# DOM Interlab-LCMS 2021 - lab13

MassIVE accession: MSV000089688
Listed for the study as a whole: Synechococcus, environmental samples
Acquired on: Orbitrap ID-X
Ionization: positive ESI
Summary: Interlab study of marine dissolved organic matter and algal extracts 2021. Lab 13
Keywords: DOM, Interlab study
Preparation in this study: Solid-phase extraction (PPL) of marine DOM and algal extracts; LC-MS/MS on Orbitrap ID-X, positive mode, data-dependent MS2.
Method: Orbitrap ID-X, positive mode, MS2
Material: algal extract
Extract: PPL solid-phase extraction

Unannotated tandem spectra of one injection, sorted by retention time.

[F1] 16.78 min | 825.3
173.5, 1000
313.6, 996
314.6, 395
327.6, 243
564.0, 231
565.0, 167
566.0, 500
567.0, 168
599.7, 104
705.9, 108

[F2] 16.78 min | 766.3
173.5, 43
173.5, 159
173.5, 124
345.1, 40
431.7, 40
497.8, 175
509.8, 84
537.9, 43
632.0, 48
766.3, 1000

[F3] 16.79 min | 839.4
173.5, 145
313.6, 1000
314.6, 302
339.6, 752
340.6, 247
539.8, 146
540.8, 88
578.1, 522
579.1, 477
583.8, 134

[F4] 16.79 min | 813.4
173.5, 55
239.5, 73
313.6, 1000
314.6, 248
465.7, 65
539.8, 155
540.8, 56
552.1, 415
553.1, 275
588.0, 39

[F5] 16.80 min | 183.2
57.0, 47
60.0, 308
101.1, 319
114.1, 215
119.1, 1000
129.1, 39
132.1, 30
142.1, 37
142.1, 815
155.1, 41

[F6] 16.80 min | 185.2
62.0, 111
117.1, 541
118.1, 603
121.1, 272
140.1, 882
141.1, 1000
144.1, 620
145.1, 75
173.5, 103
185.2, 102

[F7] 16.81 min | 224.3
93.2, 446
114.1, 1000
132.1, 335
142.1, 327
155.1, 818
156.1, 344
179.2, 537
183.2, 709
201.2, 411
224.4, 652

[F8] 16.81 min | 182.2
58.0, 128
99.1, 228
113.1, 95
117.1, 539
118.1, 73
118.1, 184
126.1, 94
140.1, 1000
141.1, 291
141.3, 139

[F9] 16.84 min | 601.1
89.1, 749
130.2, 140
133.2, 686
173.5, 285
177.3, 180
415.7, 698
416.7, 180
560.1, 1000
561.1, 556
601.1, 274

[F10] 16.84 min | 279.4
72.6, 103
91.1, 204
96.7, 104
152.6, 111
173.5, 337
201.2, 207
202.2, 327
211.8, 106
219.3, 465
220.3, 1000

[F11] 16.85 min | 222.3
58.1, 518
91.1, 385
112.1, 433
113.1, 541
119.2, 581
135.2, 396
141.1, 476
163.2, 365
178.3, 495
222.3, 1000

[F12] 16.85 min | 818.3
173.5, 231
313.6, 121
336.6, 32
353.6, 167
514.6, 34
579.9, 90
592.1, 1000
593.1, 600
596.8, 34
818.3, 469

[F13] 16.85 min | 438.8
89.1, 515
133.2, 431
173.5, 58
177.3, 65
221.3, 43
239.4, 1000
240.4, 72
357.5, 57
397.6, 43
421.8, 72

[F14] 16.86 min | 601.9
89.1, 49
133.2, 34
173.5, 109
271.3, 40
289.3, 25
345.4, 52
561.1, 62
601.9, 1000
602.0, 47
602.1, 45

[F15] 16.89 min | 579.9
115.2, 65
173.5, 308
173.5, 156
231.2, 49
249.3, 74
301.4, 182
341.4, 79
353.6, 1000
354.6, 267
579.9, 459

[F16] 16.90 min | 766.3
173.5, 194
173.5, 34
181.0, 23
291.5, 35
433.9, 24
449.3, 25
497.8, 175
498.8, 60
509.8, 31
766.3, 1000

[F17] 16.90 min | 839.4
173.5, 153
173.5, 164
313.6, 1000
314.6, 510
339.6, 549
340.6, 542
578.1, 293
579.1, 669
580.1, 309
583.8, 139

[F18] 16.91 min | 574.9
83.2, 62
95.2, 103
109.2, 68
239.5, 223
257.5, 61
313.6, 1000
314.6, 245
331.6, 289
332.6, 75
539.8, 76

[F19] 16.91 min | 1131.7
173.5, 1000
173.5, 230
239.5, 174
313.6, 829
314.6, 268
315.6, 88
331.6, 601
332.6, 193
799.0, 89
897.9, 89

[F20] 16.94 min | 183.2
57.0, 78
60.0, 333
95.2, 59
101.1, 263
114.1, 312
119.1, 1000
142.1, 55
142.1, 731
155.1, 64
173.5, 65

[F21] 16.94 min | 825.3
155.3, 189
251.4, 130
313.6, 973
314.6, 333
325.6, 212
326.6, 185
327.6, 242
564.0, 580
565.0, 1000
566.0, 694

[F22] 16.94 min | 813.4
95.2, 46
109.2, 31
239.5, 81
313.6, 1000
314.6, 233
465.7, 58
539.8, 150
540.8, 55
552.1, 414
553.1, 271

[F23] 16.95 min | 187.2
63.0, 329
88.1, 593
119.1, 582
120.1, 1000
122.1, 457
123.1, 328
142.1, 375
143.1, 324
145.1, 250
187.3, 361

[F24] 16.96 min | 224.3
93.2, 255
114.1, 1000
132.1, 136
142.1, 527
155.1, 197
156.1, 133
160.1, 167
165.2, 159
183.2, 158
224.4, 416

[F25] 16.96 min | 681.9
146.8, 82
146.8, 88
146.9, 90
173.5, 138
263.2, 291
395.3, 117
397.4, 115
635.8, 1000
636.8, 303
682.1, 280

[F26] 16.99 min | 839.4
173.5, 99
313.6, 1000
314.6, 308
339.6, 705
340.6, 253
539.8, 154
540.8, 97
565.9, 90
578.1, 566
579.1, 502

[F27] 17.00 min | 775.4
173.5, 351
313.6, 1000
314.6, 194
339.6, 573
340.6, 139
513.9, 82
514.9, 129
549.9, 87
578.1, 504
579.1, 278
